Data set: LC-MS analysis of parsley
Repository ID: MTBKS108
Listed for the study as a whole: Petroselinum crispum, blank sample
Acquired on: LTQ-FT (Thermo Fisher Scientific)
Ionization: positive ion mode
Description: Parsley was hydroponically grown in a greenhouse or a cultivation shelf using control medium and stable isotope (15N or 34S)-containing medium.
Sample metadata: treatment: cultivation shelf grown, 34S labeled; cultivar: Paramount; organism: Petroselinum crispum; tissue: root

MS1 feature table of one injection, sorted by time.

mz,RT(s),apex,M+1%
845.308,3048,2.0e5,35
857.309,3048,1.8e5,34
779.209,3055,2.6e5,29
653.223,3057,4.7e6,38
889.299,3057,3.0e5,46
623.216,3057,1.6e5,19
689.268,3057,1.4e5,10
568.252,3059,1.6e5,16
460.184,3062,1.6e5,11
476.178,3066,3.1e5,18
438.162,3066,2.0e5,-
607.167,3091,6.3e5,31
719.221,3091,2.0e5,32
693.168,3093,2.3e5,32
696.310,3096,1.4e5,27
721.236,3108,4.9e5,35
431.172,3112,3.0e5,42
454.175,3112,2.2e5,38
695.183,3114,1.9e6,34
877.333,3116,3.2e5,37
439.168,3118,3.2e6,44
438.171,3118,5.3e5,42
709.252,3118,1.8e5,29
447.167,3118,1.5e5,37
793.221,3132,3.6e5,38
709.251,3144,2.5e5,36
431.171,3144,1.7e5,38
786.342,3147,1.3e5,30
679.240,3149,2.5e5,37
849.248,3149,1.8e5,38
568.250,3159,2.3e5,24
490.193,3159,2.3e5,20
438.161,3161,1.7e5,37
679.240,3174,1.8e5,38
453.140,3181,5.2e5,22
454.174,3181,2.3e5,41
585.183,3181,1.8e5,24
602.210,3181,1.3e5,15
635.162,3183,2.2e5,30
744.283,3191,2.7e5,36
